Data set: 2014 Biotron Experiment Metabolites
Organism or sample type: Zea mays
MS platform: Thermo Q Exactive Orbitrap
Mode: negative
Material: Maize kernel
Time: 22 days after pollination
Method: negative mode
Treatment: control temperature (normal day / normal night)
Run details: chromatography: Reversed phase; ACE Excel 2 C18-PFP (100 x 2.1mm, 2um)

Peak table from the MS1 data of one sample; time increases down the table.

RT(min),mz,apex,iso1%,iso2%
0.68,188.8939,2.3e5,-,-
0.68,150.9826,2.1e5,-,-
0.68,198.9226,2.1e5,-,-
0.68,190.8906,2.0e5,-,-
0.68,373.0587,1.3e5,-,-
0.68,200.9194,1.3e5,-,-
0.68,538.8884,1.3e5,29,-
0.68,148.8998,1.1e5,-,-
0.68,354.9039,1.1e5,-,-
0.68,470.9019,1.0e5,49,56
0.68,492.8946,9.3e4,-,-
0.68,202.9182,8.6e4,-,-
0.68,110.9428,7.9e4,-,-
0.68,192.8895,7.4e4,-,-
0.68,444.9028,6.3e4,-,-
0.68,100.9138,6.1e4,-,-
0.68,558.8834,5.8e4,-,-
0.68,102.9108,4.5e4,-,-
0.68,145.9419,4.2e4,-,-
0.68,112.9398,4.1e4,-,-
0.68,256.9552,3.9e4,-,-
0.68,362.8851,3.6e4,-,-
0.69,424.9073,4.1e5,35,35
0.69,356.9208,3.1e5,33,-
0.69,508.8673,1.9e5,-,-
0.69,554.8618,1.1e5,-,-
0.69,414.8811,9.2e4,-,-
0.69,232.9107,8.2e4,-,-
0.69,301.0194,8.1e4,-,-
0.69,189.9311,7.8e4,-,-
0.69,308.9118,7.5e4,-,-
0.69,372.8960,7.1e4,-,-
0.69,330.9185,4.9e4,-,-
0.69,124.9836,3.3e4,-,-
0.69,240.9242,2.6e5,-,-
0.69,524.8418,2.4e5,-,-
0.69,378.9141,2.1e5,-,-
0.69,299.0223,1.7e5,-,-
0.69,608.8052,1.6e5,-,-
0.69,324.8852,1.5e5,-,-
0.69,526.8399,1.2e5,-,-
0.69,610.8013,1.0e5,-,-
0.69,456.8571,9.4e4,-,-
0.69,343.0399,9.3e4,-,-
0.69,676.7931,8.0e4,-,-
0.69,462.8750,6.7e4,-,-
0.69,238.9082,6.3e4,-,-
0.69,594.8280,6.1e4,-,-
0.69,291.0280,5.4e4,-,-
0.69,418.8996,4.9e4,-,-
0.69,400.8328,4.2e4,-,-
0.69,303.0182,4.0e4,-,-
0.69,540.8208,3.9e4,-,-
0.69,83.0358,3.2e4,-,-
0.69,500.8434,3.1e4,-,-
0.70,243.9398,4.1e5,19,10
0.70,478.8502,2.4e5,20,30
0.70,258.9168,2.3e5,-,-
0.70,562.8121,1.6e5,-,-
0.70,646.7725,1.2e5,-,-
0.70,278.8925,9.0e4,-,-
0.70,510.9615,8.6e4,-,-
0.70,408.8467,8.6e4,-,-
0.70,692.7646,7.8e4,-,-
0.70,564.8090,7.3e4,-,-
0.70,427.0012,6.7e4,-,-
0.70,648.7701,6.5e4,-,-
0.70,300.9009,6.0e4,-,-
0.70,732.7314,5.8e4,-,-
0.70,274.8898,5.5e4,-,-
0.70,452.8503,5.1e4,-,-
0.70,694.7636,5.0e4,-,-
0.70,330.8959,5.0e4,-,-
0.70,552.7852,5.0e4,-,-
0.70,368.8887,4.6e4,-,-
0.70,366.8579,4.5e4,-,-
0.70,584.8027,4.4e4,-,-
0.70,630.7982,4.0e4,-,-
0.70,492.8089,3.8e4,-,-
0.70,368.8421,3.2e4,-,-
0.70,386.8599,3.1e4,-,-
0.70,624.7818,3.1e4,-,-
0.70,494.8232,4.1e5,17,43
0.70,578.7847,2.8e5,18,51
0.70,264.9343,2.3e5,-,-
0.70,348.8949,2.1e5,-,-
0.70,662.7457,2.0e5,26,69
0.70,426.8398,1.5e5,-,-
0.70,344.8901,1.4e5,-,-
0.70,362.8541,9.4e4,-,-
0.70,730.7360,9.3e4,-,-
0.70,358.8507,9.1e4,-,-
0.70,384.8624,8.5e4,-,-
0.70,442.8116,8.4e4,-,-
0.70,414.8578,7.2e4,-,-
0.70,814.6956,5.1e4,-,-
0.70,446.8159,3.9e4,-,-
0.70,450.8063,3.8e4,-,-
0.70,594.9240,3.8e4,-,-
0.70,816.6959,3.7e4,-,-
